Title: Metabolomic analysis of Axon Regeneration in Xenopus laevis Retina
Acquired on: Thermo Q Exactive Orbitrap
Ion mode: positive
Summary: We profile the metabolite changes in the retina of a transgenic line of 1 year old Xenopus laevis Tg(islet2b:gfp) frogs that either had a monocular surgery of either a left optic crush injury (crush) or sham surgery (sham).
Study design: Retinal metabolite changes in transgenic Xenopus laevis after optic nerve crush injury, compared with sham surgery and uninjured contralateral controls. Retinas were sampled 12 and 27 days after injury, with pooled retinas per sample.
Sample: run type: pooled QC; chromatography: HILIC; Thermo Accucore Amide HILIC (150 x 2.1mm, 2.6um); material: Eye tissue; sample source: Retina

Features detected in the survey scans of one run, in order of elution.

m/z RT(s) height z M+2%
81.9883 14 1.9e5 - -
91.0536 14 1.8e5 - -
347.1298 14 1.8e5 - -
284.4583 14 1.8e5 - -
380.3359 14 1.8e5 - -
796.5394 14 1.8e5 - -
129.1021 14 1.8e5 - -
200.2004 14 1.8e5 - -
334.2863 14 1.8e5 - -
291.2154 14 1.8e5 - -
391.1926 14 1.7e5 - -
763.3777 14 1.7e5 - -
148.0965 14 1.7e5 - -
85.0765 14 1.7e5 - -
209.2007 14 1.7e5 - -
342.2114 14 1.7e5 - -
424.3619 14 1.6e5 - -
150.1275 14 1.6e5 - -
326.2163 14 1.6e5 - -
525.2867 14 1.6e5 - -
703.3776 14 1.6e5 - -
526.4299 14 1.6e5 - -
214.2161 14 1.5e5 - -
465.2602 14 1.5e5 - -
403.1924 14 1.5e5 - -
117.1023 14 1.5e5 - -
67.8182 14 1.5e5 - -
99.0920 14 1.5e5 - -
230.2473 14 1.5e5 - -
303.1408 14 1.5e5 - -
195.1852 14 1.4e5 - -
144.1381 14 1.4e5 - -
573.4093 14 1.4e5 - -
136.1119 14 1.4e5 - -
384.2947 14 1.3e5 - -
174.1849 14 1.3e5 - -
174.1486 14 1.3e5 - -
188.1641 14 1.3e5 - -
713.4427 14 1.2e5 - -
316.3203 14 1.2e5 - -
148.1329 14 1.2e5 - -
608.3543 14 1.2e5 - -
569.3127 14 1.2e5 - -
563.3444 14 1.1e5 - -
115.1230 14 1.1e5 - -
271.1509 14 1.1e5 - -
294.2786 14 1.1e5 - -
134.0961 14 1.1e5 - -
181.1695 14 1.1e5 - -
120.0808 14 1.1e5 - -
661.4609 14 1.1e5 - -
317.0484 14 1.1e5 - -
212.2004 14 1.1e5 - -
407.0489 14 1.1e5 - -
452.3934 14 1.1e5 - -
200.2368 14 1.1e5 - -
541.2609 14 1.0e5 - -
329.1925 14 1.0e5 - -
376.3563 14 1.0e5 - -
301.0744 14 1.0e5 - -
206.1018 14 1.0e5 - -
140.0680 14 1.0e5 - -
651.3964 14 1.0e5 - -
617.4346 14 1.0e5 - -
116.1435 14 1.0e5 - -
252.1435 14 1.0e5 - -
121.0162 14 9.9e4 - -
88.1124 19 6.4e5 - -
83.0608 19 5.5e5 - -
79.9902 19 2.9e5 - -
87.1001 19 1.9e5 - -
352.1813 24 6.3e5 1 -
113.1073 24 4.0e5 - -
284.3222 24 1.0e5 - -
352.1812 32 1.2e6 1 3
298.3094 32 1.1e6 1 2
146.1171 32 8.5e5 1 -
113.1073 32 7.2e5 1 -
300.3250 32 4.1e5 1 -
360.3611 32 4.0e5 - -
353.1440 32 3.9e5 1 -
263.0880 32 3.9e5 1 -
282.3146 32 3.7e5 1 28
286.3368 32 3.3e5 1 -
233.2004 32 2.9e5 - -
118.0862 32 2.8e5 - -
217.1040 32 2.8e5 1 -
125.1071 32 2.8e5 - -
167.1538 32 2.7e5 - -
273.1662 32 2.3e5 1 -
337.1451 32 2.2e5 1 -
118.1225 32 2.1e5 1 -
261.1300 32 2.0e5 - -
346.3092 32 1.9e5 1 -
132.1016 32 1.7e5 - -
240.1797 32 1.7e5 1 -
203.1748 32 1.5e5 - -
277.1131 32 1.5e5 - -
144.9817 32 1.4e5 - -
228.2678 32 1.4e5 1 -
